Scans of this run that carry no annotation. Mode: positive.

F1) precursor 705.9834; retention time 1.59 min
m/z, INTENSITY
705.9794, 100
644.0049, 62
602.0370, 50
582.0111, 33
685.9853, 24
622.0277, 22
603.0347, 13
582.3510, 11
603.1045, 11
231.0116, 11
459.1805, 11
378.0200, 10
542.0016, 9
354.9345, 9
476.0274, 9
517.0812, 8
691.0253, 8
510.3811, 7
487.9621, 7
639.9618, 7
639.9854, 7
478.0001, 6
518.0209, 6
384.9301, 6
643.9493, 6
646.0020, 6
660.2079, 6
589.0346, 5

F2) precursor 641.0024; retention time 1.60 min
m/z, INTENSITY
602.0396, 100
477.9932, 56
603.0586, 51
394.0194, 36
493.0028, 33
619.8969, 31
540.0370, 30
630.9752, 28
582.0101, 27
455.9745, 26
314.9501, 24
602.1239, 24
466.1219, 24
517.9592, 23
331.0163, 22
459.1054, 21
557.5172, 20
637.9410, 20
395.9499, 19
424.8401, 19
398.9326, 18
641.0031, 17
498.0070, 15
581.9781, 15
270.9579, 14
603.8035, 14
595.1823, 12
394.9647, 11

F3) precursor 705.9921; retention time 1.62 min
m/z, INTENSITY
644.0078, 100
602.0155, 61
619.9517, 30
622.0146, 26
403.0415, 21
566.1278, 21
456.0629, 20
581.9998, 20
382.9988, 18
685.9835, 18
645.0359, 16
659.9987, 14
529.8306, 14
603.0038, 13
430.8668, 12
603.0469, 12
644.9832, 11
646.0134, 11
685.9258, 11
373.0161, 10
497.9933, 10
350.9955, 9
667.8799, 9

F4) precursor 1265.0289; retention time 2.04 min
m/z, INTENSITY
644.0131, 100
645.0338, 21
780.0647, 11
723.2646, 9
603.4162, 9
304.0135, 9
917.7746, 7
401.1971, 7
620.9516, 7
765.2379, 7
933.4462, 7
1169.8934, 7
1078.4651, 6
464.9882, 6
948.0728, 6
544.7145, 6
1008.0178, 6
408.9312, 5
735.9014, 4
175.0472, 4
612.0422, 4
1096.4370, 3

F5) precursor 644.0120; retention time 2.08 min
m/z, INTENSITY
644.0139, 100
602.0230, 57
371.9686, 22
582.0183, 18
603.0358, 16
415.9808, 16
283.9227, 15
641.0339, 12
542.8151, 10
518.0213, 10
538.0206, 10
599.9590, 10
540.0345, 10
622.0396, 10
416.0648, 9
456.9811, 9
206.9686, 9
374.9139, 9
523.0020, 9
312.9555, 8
499.9963, 8
248.9800, 8
272.9486, 8
430.0671, 8
286.9222, 8
497.9951, 8
542.0051, 8
636.7452, 8

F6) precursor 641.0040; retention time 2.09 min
m/z, INTENSITY
602.0283, 100
603.0451, 21
622.0505, 13
602.8205, 11
599.0677, 9
393.9850, 9
641.0045, 8
599.2372, 8
639.0695, 7
604.0503, 7
561.0101, 6
565.6617, 6
294.9330, 6
603.0909, 6
396.6982, 6
597.0201, 5
453.0447, 5
414.0217, 5
622.8378, 4
582.0098, 4
579.1458, 4
638.9402, 4

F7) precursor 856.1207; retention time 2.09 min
m/z, INTENSITY
644.0148, 100
643.9438, 13
815.8948, 12
217.0220, 9
423.1941, 8
706.0104, 8
795.9195, 8
817.9543, 8
644.9932, 7
630.9223, 7
212.8755, 7
706.9686, 7
385.1895, 6
651.5623, 6
235.1009, 5
731.9366, 5
566.1049, 5
618.1259, 4
646.0258, 4
552.7789, 4
622.0218, 4
645.3029, 4

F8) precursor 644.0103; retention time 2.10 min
m/z, INTENSITY
644.0065, 100
602.0223, 83
582.0098, 20
602.0701, 19
206.9559, 15
591.9808, 11
533.0481, 10
186.0052, 9
602.9713, 9
599.0641, 9
145.0180, 9
481.0677, 9
341.1242, 9
186.9652, 9
252.0442, 8
458.9610, 8
458.7910, 8
517.9845, 8
274.9186, 8
400.0939, 7
515.0115, 7
501.9838, 7
351.9655, 7
619.9658, 7
638.9893, 7
637.9573, 6
415.9704, 6
605.6002, 6

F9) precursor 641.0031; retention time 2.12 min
m/z, INTENSITY
602.0297, 100
601.9707, 53
540.0140, 12
603.0230, 11
542.0199, 11
538.0002, 11
561.9751, 10
233.0804, 10
529.0590, 10
328.9850, 9
517.9531, 9
603.0664, 9
386.8876, 9
558.0414, 9
604.0428, 9
451.0995, 8
582.0486, 8
517.9872, 7
622.0372, 7
420.7627, 7
599.9324, 7
539.9516, 6
606.4280, 5
397.7966, 4
302.0048, 4

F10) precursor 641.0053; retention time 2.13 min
m/z, INTENSITY
602.0249, 100
604.0304, 24
641.0039, 20
371.9529, 15
437.0554, 13
637.9657, 13
582.0106, 13
526.0145, 12
245.0897, 12
425.1187, 11
378.1563, 11
267.0164, 10
457.0163, 10
602.1029, 10
599.3743, 10
331.9616, 10
397.9846, 10
603.0164, 10
427.0988, 9
334.9644, 8
602.8997, 8
617.9628, 8
466.9726, 7
537.9160, 6
503.9143, 6
315.1230, 6
432.9958, 6
306.7607, 5

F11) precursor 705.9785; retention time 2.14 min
m/z, INTENSITY
705.9807, 100
644.0126, 34
602.0157, 32
645.0140, 16
657.9956, 13
601.8715, 12
603.0450, 11
432.9628, 10
622.0082, 10
549.9800, 9
641.5276, 9
537.9709, 9
582.0555, 9
686.9728, 8
518.8701, 8
517.9803, 7
519.9890, 7
338.9161, 7
647.0057, 7
432.8764, 6
292.0571, 6
250.9891, 5
550.8443, 4

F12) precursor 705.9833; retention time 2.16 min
m/z, INTENSITY
705.9844, 100
644.0159, 57
602.0287, 40
645.0101, 19
685.9721, 18
622.0236, 15
456.0144, 11
582.0077, 11
659.9415, 11
517.9996, 10
664.0703, 9
399.9937, 9
248.9606, 8
511.1613, 8
601.9526, 7
514.9196, 7
603.0067, 7
622.0665, 6
677.9817, 6
396.9493, 6
600.9969, 5
616.8248, 5
646.9709, 4

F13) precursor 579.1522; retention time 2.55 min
m/z, INTENSITY
301.0736, 100
302.0795, 32
303.0621, 15
203.1080, 13
456.5036, 11
574.8417, 11
523.0817, 10
167.0829, 10
541.1201, 8
305.1057, 8
427.1653, 8
226.0706, 7
353.0516, 6
510.0267, 5
516.0344, 4

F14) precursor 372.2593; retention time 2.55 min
m/z, INTENSITY
355.9584, 100
320.9875, 94
336.0604, 77
191.0827, 75
229.9261, 72
289.9236, 71
135.0115, 61
192.1036, 61
258.9887, 59
209.9539, 58
194.1125, 57
138.0543, 55
285.0589, 54
266.0947, 54
243.9366, 52
256.1670, 52
336.1260, 52
156.9899, 51
312.0023, 51
125.9887, 51
270.9543, 51
280.0914, 48
201.0799, 46
313.1951, 41
313.9407, 39
358.9584, 35
291.9565, 35
247.9893, 34

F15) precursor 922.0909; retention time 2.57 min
m/z, INTENSITY
301.0740, 100
302.0762, 14
303.0485, 7
293.1733, 6
880.2832, 5
297.1260, 5
267.1382, 5
402.8860, 5
513.0433, 4
402.0233, 4
579.0826, 3
321.8905, 3
630.1769, 3
279.0681, 3
300.7833, 3
643.9381, 3
644.0037, 3
301.1330, 3
643.8843, 3

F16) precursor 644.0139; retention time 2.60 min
m/z, INTENSITY
602.0118, 100
602.0494, 47
604.0232, 34
300.9732, 27
309.0548, 21
603.0209, 20
393.9858, 20
437.0786, 18
482.0352, 17
637.9801, 17
640.0546, 17
460.9900, 16
299.9828, 15
562.0329, 15
520.0251, 15
422.9510, 13
609.2014, 13
340.9965, 13
384.0754, 12
299.0576, 12
467.0941, 12
344.2025, 11
534.2070, 11
540.0076, 11
422.0230, 10
538.7150, 10
291.0900, 9
582.0620, 9

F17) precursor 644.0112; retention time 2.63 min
m/z, INTENSITY
602.0222, 100
644.0126, 41
640.9965, 22
603.0300, 12
455.9831, 11
639.9679, 11
582.0134, 10
521.9862, 9
267.9854, 9
619.9520, 8
501.1672, 8
579.9800, 7
212.9095, 7
372.9394, 7
245.0641, 7
522.0603, 7
599.9572, 6
492.2764, 6
338.1248, 6
641.5012, 6
602.1526, 6
434.9680, 6
453.0444, 6
290.9767, 5
401.0738, 5
317.0079, 5
486.7569, 5
552.1138, 5

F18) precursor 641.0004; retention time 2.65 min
m/z, INTENSITY
602.0298, 100
603.0455, 19
338.0684, 17
400.2039, 15
387.1035, 14
477.9897, 14
494.0425, 13
517.9951, 13
445.4473, 12
603.0134, 12
336.9284, 11
542.0572, 11
623.0283, 11
602.9468, 11
359.0720, 10
358.9187, 10
532.0079, 10
540.9962, 10
512.0225, 10
581.8929, 9
558.1757, 9
372.1348, 9
346.0800, 9
590.3511, 8
366.3306, 8
393.9686, 8
433.9034, 8
441.9328, 8

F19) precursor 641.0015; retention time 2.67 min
m/z, INTENSITY
602.0256, 100
640.9929, 40
602.9962, 23
500.0591, 17
601.9106, 17
393.9853, 16
540.0294, 16
540.9901, 14
330.1633, 14
401.2581, 13
390.1222, 12
637.9647, 12
129.9510, 11
373.9579, 11
295.1325, 11
315.1424, 11
289.9066, 11
460.9759, 11
542.0172, 10
290.9859, 10
622.0689, 10
562.0485, 10
549.0057, 9
617.3941, 8
603.2122, 8
613.4726, 8
620.9819, 8
585.0194, 7

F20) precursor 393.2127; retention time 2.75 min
m/z, INTENSITY
393.2116, 100
176.9857, 24
258.9708, 19
269.0749, 17
149.0263, 16
177.0537, 15
119.0653, 14
251.1512, 13
174.0585, 12
163.9465, 12
330.8747, 12
293.0580, 11
229.9160, 11
310.1257, 11
311.0497, 11
279.1441, 11
288.9803, 10
335.1667, 8
389.9789, 8
241.1314, 8
206.0553, 7
201.1232, 7
374.1602, 6
389.0959, 6
388.1555, 5

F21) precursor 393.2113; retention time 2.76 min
m/z, INTENSITY
393.2102, 100
165.0513, 17
333.0091, 16
269.9826, 16
256.0724, 15
134.0487, 15
377.9727, 15
233.0251, 14
214.9084, 13
259.0908, 13
374.1223, 13
135.1203, 13
209.9526, 12
347.1815, 12
213.0595, 12
175.1061, 10
289.0610, 10
375.9356, 10
169.9565, 10
360.0357, 10
233.9311, 10
201.9516, 10
330.9936, 9
159.0829, 9
251.1029, 9
266.9216, 9
236.0951, 9
255.9982, 8

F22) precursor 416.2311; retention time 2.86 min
m/z, INTENSITY
216.1216, 100
202.1074, 45
159.0692, 32
416.2251, 19
123.1164, 18
107.0847, 16
217.1234, 16
242.1365, 16
243.1566, 15
99.0419, 14
175.1203, 14
216.0956, 13
119.0885, 12
204.1137, 11
102.0893, 11
401.1912, 11
145.0608, 11
162.9989, 10
413.9774, 9
345.2232, 9
209.1697, 9
228.0266, 9
265.0699, 9
309.1000, 8
225.0755, 7
202.0786, 7
397.1824, 6
111.9906, 5

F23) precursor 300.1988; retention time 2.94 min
m/z, INTENSITY
202.1037, 100
216.1229, 74
102.0900, 37
124.1198, 32
217.1239, 29
153.0884, 27
245.1423, 26
159.0664, 25
111.0802, 21
193.1361, 21
219.1247, 19
143.0955, 19
280.2126, 19
263.0061, 18
193.0978, 17
128.0994, 17
141.0182, 17
178.0915, 16
236.9924, 16
237.1270, 16
264.1286, 16
173.0703, 15
284.1811, 15
206.9917, 15
281.1124, 15
257.2536, 14
129.1127, 13
220.1025, 13

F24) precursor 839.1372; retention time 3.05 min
m/z, INTENSITY
218.1138, 100
219.1174, 15
471.1984, 10
550.0801, 10
653.9875, 8
271.1650, 8
372.1816, 7
645.0115, 7
571.1677, 7
591.1671, 7
261.1084, 7
415.1364, 6
618.8823, 6
376.9557, 6
369.0816, 6
460.2712, 6
612.1127, 6
622.0311, 6
737.0528, 6
308.1538, 6
722.9686, 6
217.0496, 5
283.0327, 5
344.0514, 5
497.1350, 5
360.2453, 4
709.2677, 4
613.1461, 4

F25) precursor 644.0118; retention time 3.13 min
m/z, INTENSITY
602.0229, 100
644.0175, 40
540.0123, 16
603.0311, 12
619.9637, 11
639.9630, 10
583.0336, 10
582.0138, 10
263.1260, 9
391.9668, 9
561.9963, 9
518.0104, 9
330.2377, 9
500.1925, 8
501.9949, 8
425.2081, 8
308.9933, 8
466.9946, 8
409.0495, 8
313.2509, 8
589.2321, 8
356.1052, 7
558.0206, 7
473.1048, 7
154.0632, 7
274.9298, 7
435.9781, 7
602.1006, 7

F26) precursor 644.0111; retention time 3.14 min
m/z, INTENSITY
602.0148, 100
602.0526, 57
644.0125, 54
603.0327, 33
455.9921, 27
603.0012, 26
604.0444, 25
249.9606, 21
247.9476, 17
229.0676, 17
393.9775, 17
452.1486, 16
364.0132, 16
642.0066, 16
540.0034, 16
317.9911, 15
562.0094, 14
379.1825, 14
263.0044, 14
240.1158, 13
269.9318, 13
310.9983, 13
577.9655, 13
185.1279, 13
295.0965, 13
433.0159, 13
516.1890, 13
121.9924, 12

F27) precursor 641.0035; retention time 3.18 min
m/z, INTENSITY
602.0210, 100
641.0074, 37
603.0313, 27
365.0773, 12
489.1721, 11
290.9884, 11
215.9265, 10
338.1250, 9
309.9684, 9
275.1130, 9
539.0092, 9
542.0054, 9
310.9851, 9
229.0532, 8
455.9879, 8
163.0028, 8
403.1016, 8
376.1305, 8
601.7866, 8
418.0612, 7
530.1836, 7
523.0165, 7
548.0364, 7
459.1704, 6
413.0624, 6
612.1843, 6
493.1918, 6
497.1062, 6

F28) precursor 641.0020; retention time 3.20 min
m/z, INTENSITY
602.0208, 100
603.0219, 15
299.0999, 13
540.0123, 12
506.7702, 10
601.9349, 9
586.1005, 9
621.3112, 8
436.0288, 8
325.1325, 8
200.1534, 7
622.0121, 7
314.1677, 7
310.9799, 7
227.1067, 6
550.2516, 6
349.1233, 6
275.1926, 6
363.1885, 6
254.1109, 6
488.1047, 6
520.0253, 6
337.0690, 6
562.0014, 6
403.1355, 6
436.1604, 6
621.0434, 6
330.0204, 5

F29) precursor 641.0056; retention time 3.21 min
m/z, INTENSITY
602.0254, 100
641.0117, 16
603.0229, 12
582.0320, 11
393.1377, 11
314.0132, 11
634.0272, 10
387.1264, 10
166.9138, 10
562.0373, 10
473.5400, 9
540.0250, 9
288.9531, 9
459.2316, 9
561.9134, 9
420.1665, 8
294.0762, 8
385.8392, 8
543.8854, 8
621.3976, 8
630.9672, 8
368.2156, 8
313.0998, 8
441.1556, 7
518.0113, 7
352.1298, 6
583.6574, 6
425.1813, 6

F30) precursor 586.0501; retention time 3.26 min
m/z, INTENSITY
558.0137, 100
373.9702, 18
452.0342, 17
182.9730, 16
481.1936, 15
197.0420, 15
331.2039, 14
99.0448, 13
243.1437, 13
414.2505, 13
413.9105, 12
219.0653, 11
543.3644, 11
278.1184, 11
211.1511, 10
317.1126, 10
341.1318, 10
539.7079, 10
475.9973, 10
540.0139, 10
500.0253, 9
393.9832, 9
413.9712, 9
266.9331, 8
391.9707, 8
312.1214, 8
443.0885, 8
419.1390, 8

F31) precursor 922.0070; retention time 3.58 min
m/z, INTENSITY
922.0073, 100
622.0173, 39
510.2949, 23
339.1801, 21
565.5674, 21
319.1516, 17
430.1486, 17
687.1823, 17
590.0869, 17
639.2343, 17
831.9676, 16
253.1369, 16
858.2520, 16
396.1687, 15
467.0211, 15
515.3276, 15
557.2946, 15
824.1834, 14
173.9686, 14
98.1245, 14
577.2691, 13
625.0900, 13
379.1124, 13
305.1428, 12
559.1063, 12
501.3052, 12
592.9473, 12
475.2640, 11

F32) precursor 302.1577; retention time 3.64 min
m/z, INTENSITY
200.1302, 100
123.0806, 30
99.0828, 17
166.9466, 14
155.1068, 14
217.1660, 14
199.0820, 13
193.0178, 12
149.0942, 11
241.1613, 11
257.2410, 10
140.0784, 10
293.1281, 9
97.1101, 8
169.1824, 8
198.0603, 8
222.1056, 8
121.0999, 7
138.0715, 6
201.1268, 6
151.0923, 5
280.9419, 4

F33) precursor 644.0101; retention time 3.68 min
m/z, INTENSITY
602.0190, 100
644.0189, 27
461.0139, 19
172.0936, 15
605.9698, 12
111.0794, 11
250.9472, 11
479.9415, 11
603.0289, 11
393.0681, 11
562.0291, 11
430.1786, 10
305.0803, 10
589.1908, 10
191.9601, 10
402.1883, 10
245.1802, 10
592.3221, 10
142.9395, 9
347.0323, 9
597.9619, 9
605.0186, 9
455.0726, 9
297.1380, 9
429.9742, 9
176.1099, 9
577.2483, 9
583.0220, 8

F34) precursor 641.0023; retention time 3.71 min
m/z, INTENSITY
602.0330, 100
641.0111, 29
328.0095, 27
172.1287, 25
638.2293, 24
153.0546, 23
203.0531, 22
540.0100, 22
308.0997, 20
531.4977, 20
262.9387, 18
518.0955, 17
319.0085, 17
260.1279, 17
604.0162, 16
272.0922, 15
607.1064, 15
208.0683, 15
570.2718, 15
519.9940, 14
290.7963, 14
245.1641, 13
433.0018, 13
470.1931, 13
582.0201, 13
624.9587, 13
575.2911, 13
482.2774, 13

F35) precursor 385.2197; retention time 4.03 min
m/z, INTENSITY
385.2166, 100
280.0867, 14
191.0617, 12
297.1332, 11
383.3166, 11
177.0842, 10
233.0596, 9
294.0988, 8
370.1341, 7
157.1004, 7
365.1124, 7
301.1737, 7
367.2260, 6
115.9515, 6
314.2115, 5
294.2297, 5
261.1442, 4
139.0655, 4

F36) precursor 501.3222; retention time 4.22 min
m/z, INTENSITY
501.3172, 100
233.1599, 46
483.3097, 45
163.1146, 38
191.1427, 32
157.0951, 30
485.2937, 29
149.1356, 25
269.1832, 24
174.1347, 23
105.0681, 23
121.0670, 23
484.3020, 23
373.2387, 22
189.1260, 22
201.1318, 22
121.0994, 21
202.0834, 21
205.1700, 21
485.3388, 20
171.1055, 20
379.0499, 20
223.1063, 19
394.0281, 19
137.0604, 19
261.1821, 19
169.1023, 19
117.0701, 18

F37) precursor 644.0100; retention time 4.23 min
m/z, INTENSITY
602.0240, 100
603.0309, 35
125.9947, 24
193.0500, 23
167.9412, 20
639.9901, 20
506.2840, 18
599.2960, 18
380.1417, 18
604.2974, 17
229.0298, 16
590.2009, 16
540.2687, 15
370.1024, 15
289.9839, 14
225.0634, 14
315.0808, 14
173.1316, 14
514.4875, 14
398.2140, 13
465.0987, 13
373.9474, 13
561.4655, 13
625.0040, 13
463.1512, 12
115.0773, 12
420.2442, 12
244.9328, 12

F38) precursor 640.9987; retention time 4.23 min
m/z, INTENSITY
602.0209, 100
310.8887, 26
582.0183, 26
603.0405, 25
551.7625, 23
615.2980, 23
597.2574, 22
518.0472, 20
386.1288, 20
641.0006, 20
417.2198, 19
323.0871, 18
515.0004, 17
381.1548, 15
523.0826, 15
584.0223, 15
234.9244, 14
587.2853, 13
603.0005, 13
619.9801, 13
553.3055, 13
601.8952, 13
517.9976, 13
442.2128, 12
520.2026, 11
543.0488, 11
614.3569, 11
607.3411, 11

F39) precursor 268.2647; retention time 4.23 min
m/z, INTENSITY
109.0256, 100
175.0108, 80
252.1031, 80
147.1528, 62

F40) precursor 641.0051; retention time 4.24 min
m/z, INTENSITY
602.0238, 100
582.0258, 18
370.2423, 15
603.0352, 12
290.8985, 12
289.9449, 11
539.9793, 11
417.2083, 11
457.0945, 11
140.0745, 10
409.3095, 10
475.9828, 10
165.0577, 10
388.1844, 10
445.2701, 10
557.2335, 10
409.2431, 9
602.1565, 9
539.0771, 9
589.2244, 9
443.1682, 9
241.9459, 8
480.2368, 8
580.2794, 8
641.0118, 8
585.2159, 8
604.0433, 8
542.0082, 7

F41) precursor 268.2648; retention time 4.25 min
m/z, INTENSITY
268.2613, 100
123.0785, 13
113.9604, 9
179.1485, 7
225.0817, 7

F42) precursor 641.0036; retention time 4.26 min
m/z, INTENSITY
602.0138, 100
641.0065, 31
603.0325, 20
149.1294, 13
222.1377, 12
519.1005, 12
565.7894, 11
338.1121, 10
418.2666, 10
353.1646, 10
375.1849, 10
576.2649, 10
610.1816, 10
527.1836, 9
207.1041, 9
463.1980, 9
142.0876, 9
263.1527, 9
455.9845, 9
136.0740, 9
152.0683, 9
248.9893, 9
449.0909, 9
601.0063, 9
601.2825, 9
276.2037, 9
300.9824, 9
606.2322, 8

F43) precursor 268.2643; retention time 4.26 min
m/z, INTENSITY
268.2628, 100
136.0744, 15
226.2166, 14
142.1273, 13
97.1007, 12
135.0425, 9
143.8909, 8
157.0975, 7
209.0879, 5

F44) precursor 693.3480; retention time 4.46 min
m/z, INTENSITY
517.3188, 100
518.3146, 47
471.3114, 42
454.2990, 32
622.0269, 18
133.0762, 15
270.3027, 14
151.0714, 14
453.3018, 13
621.2851, 12
345.0228, 11
217.1287, 11
151.0269, 11
161.0987, 11
556.5681, 11
673.0876, 11
455.2955, 11
202.8480, 11
255.0558, 10
441.1269, 10
555.2203, 10
383.1093, 10
436.2957, 10
350.0975, 10
426.2150, 10
218.1245, 10
469.2925, 10
517.4543, 9

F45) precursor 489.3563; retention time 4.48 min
m/z, INTENSITY
149.0985, 100
159.1177, 96
121.0963, 90
176.1483, 87
131.0831, 83
487.3447, 80
471.3590, 79
146.1066, 77
393.1713, 66
189.1666, 65
98.9133, 63
173.0930, 59
201.1281, 56
223.1448, 53
216.1245, 52
235.0596, 52
213.1575, 51
161.1274, 50
112.9903, 50
215.1375, 50
305.0622, 49
181.1018, 49
293.1854, 47
423.3255, 47
394.2726, 46
259.1298, 45
252.1281, 44
231.1427, 44

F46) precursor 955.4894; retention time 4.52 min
m/z, INTENSITY
453.3386, 100
471.3514, 39
454.3389, 31
435.3263, 21
472.3522, 18
436.3316, 17
141.0181, 10
129.0549, 9
629.3826, 9
611.3521, 6
529.5880, 6
473.3141, 5
452.2455, 5
272.1404, 5
482.2436, 5
455.3474, 5
423.3247, 5
467.2017, 5
151.0392, 4
215.1268, 4
309.1292, 4
513.3497, 4
613.2585, 4
309.2162, 4
403.9620, 4
191.1476, 4
247.1752, 4
425.3090, 4

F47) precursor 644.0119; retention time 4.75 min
m/z, INTENSITY
602.0354, 100
644.0105, 60
361.2094, 22
410.3129, 21
619.9539, 21
456.0044, 20
269.9829, 20
529.3277, 20
161.0085, 19
405.1797, 19
221.0486, 19
300.9873, 19
254.9441, 18
341.1350, 18
204.9896, 17
217.1589, 17
641.3024, 17
124.9406, 17
624.3552, 16
357.2688, 16
478.1931, 16
562.3042, 16
639.9836, 16
201.0029, 16
152.0683, 15
239.1465, 15
576.2955, 15
188.1462, 14

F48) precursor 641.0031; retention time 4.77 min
m/z, INTENSITY
602.0259, 100
641.0104, 13
540.0234, 13
582.0278, 13
639.2956, 12
622.0286, 12
604.6635, 11
237.1150, 10
455.9716, 10
506.2733, 10
619.6212, 10
515.2287, 9
189.1302, 9
403.2438, 8
639.4431, 8
529.1989, 8
209.1187, 8
310.9867, 8
115.9620, 8
258.2263, 8
464.6881, 8
559.1956, 8
606.6591, 8
575.6332, 7
527.3423, 7
128.9693, 7
599.1980, 7
238.0191, 7

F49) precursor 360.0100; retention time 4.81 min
m/z, INTENSITY
162.1279, 100
135.1163, 28
100.9524, 12
180.1353, 12
163.1391, 10
121.0633, 10
354.1866, 10
227.1200, 8
133.0907, 8
175.0373, 8
164.1165, 8
107.0884, 8
126.0940, 7
154.1312, 7
207.1035, 6
130.0990, 6
134.8504, 6
182.1234, 6
236.1699, 6
137.1484, 6
313.1087, 6
222.1468, 5
338.1059, 5
228.0565, 5
171.1184, 5
197.0359, 5
358.2432, 4
258.1712, 4

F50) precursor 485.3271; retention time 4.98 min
m/z, INTENSITY
485.3259, 100
187.1471, 36
205.1608, 30
233.1548, 24
188.1527, 19
199.1484, 19
421.3084, 18
137.1321, 17
197.1297, 17
337.0740, 17
147.0603, 17
236.1693, 16
119.0841, 15
347.2251, 15
191.1464, 15
95.0829, 14
148.1228, 14
179.1116, 13
200.1537, 13
383.2119, 13
248.1281, 13
261.1743, 13
300.2027, 13
335.2025, 12
315.2186, 12
417.2985, 12
177.1281, 12
444.2779, 12

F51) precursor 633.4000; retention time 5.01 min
m/z, INTENSITY
471.3478, 100
472.3475, 27
425.3458, 11
235.1693, 7
445.2719, 7
312.1311, 6
236.1757, 6
138.1394, 6
303.9814, 5
105.1156, 5
393.0737, 5
95.0851, 5
203.1350, 5
271.2066, 5
257.1546, 5
173.1305, 4
426.1757, 4
493.2197, 4
531.1580, 4
333.2620, 4
347.1425, 4
413.1727, 4
541.2460, 4
218.1654, 4
138.1250, 4
165.1208, 4
426.3344, 4
309.2614, 4

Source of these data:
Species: Trachymyrmex septentrionalis fungus garden (with Leucoagaricus fungus)
MS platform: maXis
Method: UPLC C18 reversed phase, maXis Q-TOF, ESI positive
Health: healthy
Setting: Florida (colony collection site)
Latitude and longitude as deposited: 30.46 N, 84.38 W
Material: fungus garden
Extract: dichloromethane-methanol 2:1
Data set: Fungus-growing T. septentrionalis Gardens Extracts LC-MS/MS
Tags: Trachymyrmex septentrionalis
